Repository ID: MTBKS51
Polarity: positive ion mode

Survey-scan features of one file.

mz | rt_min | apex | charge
568.474 | 15.97 | 6.5e1 | -
456.451 | 15.97 | 5.3e1 | -
677.685 | 15.97 | 3.2e1 | -
834.627 | 15.97 | 3.2e1 | -
558.497 | 15.98 | 9.2e1 | -
425.378 | 15.98 | 7.1e1 | -
461.380 | 15.98 | 7.0e1 | -
668.606 | 15.98 | 5.4e1 | -
655.576 | 15.98 | 5.4e1 | -
486.506 | 15.98 | 3.9e1 | -
694.713 | 15.98 | 3.8e1 | -
384.354 | 15.98 | 3.2e1 | -
539.536 | 15.99 | 9.6e1 | -
495.469 | 15.99 | 8.9e1 | -
599.512 | 15.99 | 8.5e1 | -
541.448 | 15.99 | 7.2e1 | -
385.292 | 15.99 | 5.1e1 | -
393.321 | 15.99 | 4.9e1 | -
627.558 | 15.99 | 4.1e1 | -
395.348 | 15.99 | 3.9e1 | -
441.366 | 16.00 | 1.0e2 | -
437.381 | 16.00 | 8.3e1 | -
453.406 | 16.00 | 7.2e1 | -
619.608 | 16.00 | 6.7e1 | -
647.610 | 16.00 | 6.0e1 | -
556.580 | 16.00 | 5.2e1 | -
588.421 | 16.00 | 4.2e1 | -
616.585 | 16.01 | 9.4e1 | -
504.451 | 16.01 | 9.3e1 | -
540.445 | 16.01 | 7.5e1 | -
363.277 | 16.01 | 7.0e1 | -
446.341 | 16.01 | 5.8e1 | -
284.916 | 16.01 | 5.2e1 | -
335.282 | 16.02 | 1.1e2 | -
561.519 | 16.02 | 9.7e1 | -
411.359 | 16.02 | 8.5e1 | -
399.314 | 16.02 | 7.6e1 | -
394.352 | 16.02 | 6.2e1 | -
644.501 | 16.02 | 6.0e1 | -
500.424 | 16.02 | 5.5e1 | -
465.403 | 16.02 | 9.7e1 | -
489.414 | 16.02 | 8.5e1 | -
559.482 | 16.02 | 8.2e1 | -
411.365 | 16.02 | 8.1e1 | -
391.293 | 16.02 | 8.1e1 | -
484.488 | 16.02 | 7.5e1 | -
575.540 | 16.02 | 6.8e1 | -
313.238 | 16.02 | 5.2e1 | -
448.381 | 16.02 | 5.2e1 | -
674.487 | 16.02 | 4.1e1 | -
492.454 | 16.03 | 1.0e2 | -
459.354 | 16.03 | 9.1e1 | -
519.469 | 16.03 | 8.8e1 | -
515.427 | 16.03 | 8.1e1 | -
449.388 | 16.03 | 8.0e1 | -
684.599 | 16.03 | 6.7e1 | -
313.244 | 16.03 | 5.7e1 | -
368.308 | 16.03 | 5.6e1 | -
617.585 | 16.03 | 5.4e1 | -
744.583 | 16.03 | 4.6e1 | -
383.324 | 16.03 | 4.4e1 | -
611.646 | 16.03 | 3.7e1 | -
677.670 | 16.03 | 3.7e1 | -
688.511 | 16.03 | 3.3e1 | -
327.258 | 16.03 | 3.1e1 | -
577.540 | 16.04 | 1.1e2 | -
612.534 | 16.04 | 9.5e1 | -
545.480 | 16.04 | 8.7e1 | -
464.419 | 16.04 | 8.3e1 | -
746.574 | 16.04 | 7.0e1 | -
433.354 | 16.04 | 6.9e1 | -
186.981 | 16.04 | 6.4e1 | -
217.108 | 16.04 | 5.8e1 | -
419.330 | 16.04 | 5.0e1 | -
751.538 | 16.04 | 4.1e1 | -
716.711 | 16.04 | 3.1e1 | -
705.523 | 16.04 | 3.1e1 | -
702.558 | 16.05 | 1.1e2 | -
379.309 | 16.05 | 1.1e2 | -
544.483 | 16.05 | 9.4e1 | -
507.468 | 16.05 | 8.7e1 | -
533.380 | 16.05 | 7.7e1 | -
621.618 | 16.05 | 7.5e1 | -
338.344 | 16.05 | 5.7e1 | -
678.692 | 16.05 | 5.7e1 | -
489.338 | 16.05 | 4.7e1 | -
621.442 | 16.05 | 4.4e1 | -
355.288 | 16.05 | 4.4e1 | -
582.596 | 16.06 | 1.1e2 | 1
468.392 | 16.06 | 9.8e1 | -
476.413 | 16.06 | 8.4e1 | -
676.670 | 16.06 | 7.2e1 | -
481.452 | 16.06 | 7.1e1 | -
349.288 | 16.06 | 5.6e1 | -
679.665 | 16.06 | 4.3e1 | -
728.606 | 16.06 | 4.1e1 | -
702.692 | 16.06 | 3.7e1 | -
500.516 | 16.06 | 3.6e1 | -
740.637 | 16.06 | 3.2e1 | -
182.191 | 16.06 | 2.9e1 | -
485.389 | 16.07 | 1.1e2 | 1
509.485 | 16.07 | 9.5e1 | -
584.505 | 16.07 | 9.5e1 | -
624.647 | 16.07 | 8.5e1 | -
475.404 | 16.07 | 8.4e1 | -
553.413 | 16.07 | 7.2e1 | -
660.498 | 16.07 | 5.6e1 | -
595.602 | 16.07 | 5.3e1 | -
688.684 | 16.07 | 5.1e1 | -
716.571 | 16.07 | 5.0e1 | -
678.262 | 16.07 | 3.8e1 | -
715.215 | 16.07 | 3.2e1 | -
511.504 | 16.08 | 9.9e1 | -
409.361 | 16.08 | 6.2e1 | -
407.342 | 16.08 | 5.6e1 | -
663.469 | 16.08 | 4.9e1 | -
293.285 | 16.08 | 3.4e1 | -
556.593 | 16.08 | 3.3e1 | -
673.544 | 16.08 | 3.2e1 | -
445.338 | 16.08 | 1.2e2 | -
681.447 | 16.08 | 1.0e2 | -
518.468 | 16.08 | 1.0e2 | -
589.543 | 16.08 | 9.1e1 | -
543.455 | 16.08 | 8.8e1 | -
498.505 | 16.08 | 8.6e1 | -
448.380 | 16.08 | 7.2e1 | -
644.485 | 16.08 | 4.5e1 | -
547.491 | 16.09 | 1.1e2 | -
577.550 | 16.09 | 1.0e2 | -
461.388 | 16.09 | 8.0e1 | -
664.665 | 16.09 | 8.0e1 | -
312.324 | 16.09 | 5.6e1 | -
682.639 | 16.09 | 4.1e1 | -
536.171 | 16.09 | 3.6e1 | -
667.570 | 16.09 | 3.5e1 | -
514.543 | 16.09 | 3.1e1 | -
791.608 | 16.09 | 3.0e1 | -
608.616 | 16.10 | 1.1e2 | -
622.634 | 16.10 | 1.1e2 | -
656.567 | 16.10 | 9.7e1 | -
575.542 | 16.10 | 7.5e1 | -
415.309 | 16.10 | 7.3e1 | -
619.465 | 16.10 | 6.9e1 | -
429.330 | 16.10 | 6.5e1 | -
668.616 | 16.10 | 5.9e1 | -
643.593 | 16.10 | 5.2e1 | -
336.302 | 16.10 | 5.1e1 | -
341.285 | 16.10 | 4.2e1 | -
500.524 | 16.10 | 3.5e1 | -
441.370 | 16.11 | 1.1e2 | -
521.482 | 16.11 | 1.0e2 | -
636.638 | 16.11 | 9.7e1 | -
435.373 | 16.11 | 9.0e1 | -
593.588 | 16.11 | 8.2e1 | -
365.293 | 16.11 | 5.2e1 | -
655.574 | 16.11 | 5.1e1 | -
582.479 | 16.11 | 4.2e1 | -
556.580 | 16.11 | 4.2e1 | -
591.563 | 16.12 | 1.1e2 | -
426.398 | 16.12 | 1.0e2 | -
141.985 | 16.12 | 6.2e1 | -
555.572 | 16.12 | 6.2e1 | -
470.478 | 16.12 | 5.1e1 | -
442.438 | 16.12 | 3.2e1 | -
774.574 | 16.12 | 2.9e1 | -
616.588 | 16.13 | 1.0e2 | -
391.295 | 16.13 | 8.6e1 | -
453.411 | 16.13 | 8.5e1 | -
427.382 | 16.13 | 8.1e1 | -
599.531 | 16.13 | 7.3e1 | -
367.316 | 16.13 | 5.2e1 | -
457.352 | 16.13 | 5.1e1 | -
432.359 | 16.13 | 3.8e1 | -
358.260 | 16.13 | 3.5e1 | -
465.405 | 16.13 | 1.0e2 | -
466.420 | 16.13 | 1.0e2 | -
581.578 | 16.13 | 9.0e1 | -
545.474 | 16.13 | 8.8e1 | -
530.454 | 16.13 | 8.5e1 | -
525.512 | 16.13 | 8.4e1 | -
434.368 | 16.13 | 6.4e1 | -
541.459 | 16.13 | 6.0e1 | -
660.507 | 16.13 | 5.7e1 | -
644.622 | 16.13 | 5.7e1 | -
431.339 | 16.13 | 4.1e1 | -
102.090 | 16.13 | 4.0e1 | -
686.191 | 16.13 | 3.3e1 | -
494.471 | 16.14 | 1.1e2 | -
506.472 | 16.14 | 1.0e2 | -
499.404 | 16.14 | 8.3e1 | -
630.598 | 16.14 | 8.2e1 | -
515.428 | 16.14 | 6.3e1 | -
514.423 | 16.14 | 6.0e1 | -
368.307 | 16.14 | 5.5e1 | -
790.612 | 16.14 | 5.0e1 | -
686.660 | 16.14 | 4.5e1 | -
384.358 | 16.14 | 3.5e1 | -
424.376 | 16.15 | 1.2e2 | -
475.402 | 16.15 | 8.1e1 | -
497.475 | 16.15 | 8.0e1 | -
422.378 | 16.15 | 7.3e1 | -
433.346 | 16.15 | 6.2e1 | -
712.625 | 16.15 | 5.4e1 | -
630.478 | 16.15 | 4.7e1 | -
666.681 | 16.15 | 4.1e1 | -
583.608 | 16.15 | 3.2e1 | -
547.500 | 16.16 | 9.5e1 | -
596.602 | 16.16 | 9.4e1 | -
583.494 | 16.16 | 6.9e1 | -
703.556 | 16.16 | 6.8e1 | -
419.328 | 16.16 | 4.9e1 | -
584.622 | 16.16 | 3.8e1 | -
423.358 | 16.17 | 1.1e2 | -
557.467 | 16.17 | 1.0e2 | -
579.568 | 16.17 | 9.9e1 | -
507.463 | 16.17 | 9.5e1 | -
447.368 | 16.17 | 8.7e1 | -
610.627 | 16.17 | 7.8e1 | -
461.378 | 16.17 | 7.5e1 | -
654.590 | 16.17 | 6.7e1 | -
678.677 | 16.17 | 6.3e1 | -
186.983 | 16.17 | 5.8e1 | -
658.636 | 16.17 | 5.5e1 | -
688.686 | 16.17 | 5.1e1 | -
420.359 | 16.17 | 5.1e1 | -
688.531 | 16.17 | 4.9e1 | -
672.647 | 16.17 | 4.3e1 | -
631.482 | 16.17 | 3.4e1 | -
602.561 | 16.18 | 1.2e2 | -
452.408 | 16.18 | 1.1e2 | -
506.466 | 16.18 | 1.1e2 | -
539.532 | 16.18 | 9.8e1 | -
543.447 | 16.18 | 8.4e1 | -
380.329 | 16.18 | 8.4e1 | -
660.644 | 16.18 | 7.6e1 | -
547.507 | 16.18 | 7.1e1 | -
471.376 | 16.18 | 6.4e1 | -
663.474 | 16.18 | 6.0e1 | -
393.323 | 16.18 | 5.3e1 | -
444.354 | 16.18 | 4.9e1 | -
513.523 | 16.18 | 4.8e1 | -
112.089 | 16.18 | 3.1e1 | -
618.602 | 16.18 | 1.1e2 | -
565.552 | 16.18 | 1.1e2 | -
582.597 | 16.18 | 1.0e2 | -
511.499 | 16.18 | 8.8e1 | -
397.341 | 16.18 | 7.1e1 | -
143.962 | 16.18 | 6.3e1 | -
471.362 | 16.18 | 5.5e1 | -
352.303 | 16.18 | 4.2e1 | -
514.530 | 16.18 | 3.5e1 | -
707.489 | 16.18 | 3.4e1 | -
536.166 | 16.18 | 3.0e1 | -
493.449 | 16.19 | 1.0e2 | -
491.426 | 16.19 | 1.0e2 | -
377.296 | 16.19 | 6.8e1 | -
488.410 | 16.19 | 6.4e1 | -
141.000 | 16.19 | 6.0e1 | -
291.253 | 16.19 | 5.2e1 | -
668.607 | 16.19 | 5.1e1 | -
744.587 | 16.19 | 4.3e1 | -
697.601 | 16.19 | 4.3e1 | -
335.279 | 16.20 | 1.1e2 | -
480.445 | 16.20 | 1.1e2 | -
650.639 | 16.20 | 9.1e1 | -
568.485 | 16.20 | 9.0e1 | -
591.570 | 16.20 | 8.1e1 | -
394.349 | 16.20 | 7.6e1 | -
513.422 | 16.20 | 7.3e1 | -
575.425 | 16.20 | 5.6e1 | -
676.683 | 16.20 | 5.6e1 | -
291.258 | 16.20 | 5.4e1 | -
527.543 | 16.20 | 4.6e1 | -
568.475 | 16.21 | 7.0e1 | -
313.240 | 16.21 | 5.5e1 | -
251.191 | 16.21 | 3.6e1 | -
498.405 | 16.22 | 1.1e2 | -
634.629 | 16.22 | 1.1e2 | -
565.542 | 16.22 | 1.1e2 | -
465.413 | 16.22 | 1.0e2 | -
636.640 | 16.22 | 9.1e1 | -
461.386 | 16.22 | 7.6e1 | -
470.466 | 16.22 | 7.3e1 | -
462.406 | 16.22 | 6.6e1 | -
672.548 | 16.22 | 6.4e1 | -
685.585 | 16.22 | 6.2e1 | -
368.320 | 16.22 | 5.9e1 | -
429.324 | 16.22 | 5.7e1 | -
398.371 | 16.22 | 4.7e1 | -
484.499 | 16.22 | 4.6e1 | -
406.348 | 16.22 | 3.8e1 | -
546.495 | 16.23 | 1.1e2 | -
487.385 | 16.23 | 9.8e1 | -
553.556 | 16.23 | 8.8e1 | -
466.428 | 16.23 | 8.4e1 | -
714.596 | 16.23 | 6.2e1 | -
319.299 | 16.23 | 5.6e1 | -
223.989 | 16.23 | 5.5e1 | -
678.691 | 16.23 | 5.3e1 | -
621.428 | 16.23 | 5.0e1 | -
349.294 | 16.23 | 4.9e1 | -
353.295 | 16.23 | 4.4e1 | -
382.345 | 16.23 | 3.8e1 | -
405.328 | 16.23 | 3.6e1 | -
611.634 | 16.23 | 3.2e1 | -
182.193 | 16.23 | 3.0e1 | -
523.494 | 16.24 | 1.1e2 | -
506.471 | 16.24 | 1.1e2 | -
478.432 | 16.24 | 9.9e1 | -
648.645 | 16.24 | 9.0e1 | -
746.578 | 16.24 | 8.2e1 | 1
411.364 | 16.24 | 8.2e1 | -
645.558 | 16.24 | 7.5e1 | -
354.292 | 16.24 | 6.6e1 | -
619.616 | 16.24 | 5.1e1 | -
637.543 | 16.24 | 3.9e1 | -
528.561 | 16.24 | 3.4e1 | -
423.363 | 16.24 | 1.1e2 | -
591.553 | 16.24 | 1.0e2 | -
451.395 | 16.24 | 9.7e1 | -
459.355 | 16.24 | 9.3e1 | -
598.518 | 16.24 | 8.8e1 | -
433.354 | 16.24 | 7.2e1 | -
650.663 | 16.24 | 7.2e1 | -
582.492 | 16.24 | 5.3e1 | -
384.364 | 16.24 | 4.3e1 | -
541.553 | 16.24 | 4.0e1 | -
456.455 | 16.24 | 3.4e1 | -
102.076 | 16.24 | 3.3e1 | -
284.297 | 16.24 | 3.3e1 | -
612.190 | 16.24 | 3.0e1 | -
535.498 | 16.25 | 1.1e2 | -
533.476 | 16.25 | 1.0e2 | -
539.529 | 16.25 | 9.5e1 | -
503.429 | 16.25 | 9.5e1 | -
561.509 | 16.25 | 8.6e1 | -
463.392 | 16.25 | 8.3e1 | -
605.578 | 16.25 | 7.8e1 | -
698.624 | 16.25 | 7.5e1 | -
377.302 | 16.25 | 7.4e1 | -
626.568 | 16.25 | 7.1e1 | -
415.312 | 16.25 | 7.0e1 | -
627.546 | 16.25 | 6.6e1 | -
652.660 | 16.25 | 6.2e1 | -
402.297 | 16.25 | 4.4e1 | -
215.128 | 16.25 | 3.9e1 | -
395.338 | 16.25 | 3.7e1 | -
626.552 | 16.26 | 1.1e2 | -
492.446 | 16.26 | 8.9e1 | -
544.478 | 16.26 | 8.5e1 | -
421.355 | 16.26 | 8.0e1 | -
448.387 | 16.26 | 7.2e1 | -
497.486 | 16.26 | 7.0e1 | -
657.561 | 16.26 | 6.4e1 | -
458.365 | 16.26 | 4.1e1 | -
327.247 | 16.26 | 3.3e1 | -
649.662 | 16.26 | 3.0e1 | -
729.592 | 16.26 | 3.0e1 | -
557.463 | 16.27 | 1.1e2 | -
584.500 | 16.27 | 1.0e2 | -
449.385 | 16.27 | 9.1e1 | -
422.372 | 16.27 | 9.1e1 | -
612.523 | 16.27 | 8.9e1 | -
501.415 | 16.27 | 8.8e1 | -
481.448 | 16.27 | 7.6e1 | -
446.348 | 16.27 | 6.6e1 | -
638.662 | 16.27 | 6.2e1 | -
565.443 | 16.27 | 4.6e1 | -
389.293 | 16.27 | 4.4e1 | -
112.089 | 16.27 | 3.7e1 | -
383.334 | 16.27 | 3.3e1 | -
602.564 | 16.28 | 1.2e2 | -
615.507 | 16.28 | 1.2e2 | -
568.586 | 16.28 | 1.1e2 | -
632.617 | 16.28 | 1.1e2 | -
549.525 | 16.28 | 1.0e2 | -
509.477 | 16.28 | 1.0e2 | -
577.554 | 16.28 | 8.8e1 | -
674.652 | 16.28 | 6.6e1 | -
371.285 | 16.28 | 5.8e1 | -
690.687 | 16.28 | 5.6e1 | -
103.959 | 16.28 | 4.8e1 | -
647.626 | 16.28 | 4.1e1 | -
389.286 | 16.28 | 3.9e1 | -
438.391 | 16.29 | 1.2e2 | -
656.568 | 16.29 | 1.0e2 | -
527.438 | 16.29 | 1.0e2 | -
491.434 | 16.29 | 8.4e1 | -
607.586 | 16.29 | 8.3e1 | -
515.423 | 16.29 | 8.1e1 | -
595.597 | 16.29 | 7.5e1 | -
530.460 | 16.29 | 7.3e1 | -
660.652 | 16.29 | 6.7e1 | -
617.478 | 16.29 | 6.4e1 | -
419.338 | 16.29 | 5.6e1 | -
141.961 | 16.29 | 5.5e1 | -
704.705 | 16.29 | 4.1e1 | -
695.578 | 16.29 | 4.1e1 | -
437.380 | 16.29 | 9.9e1 | -
547.490 | 16.29 | 9.5e1 | -
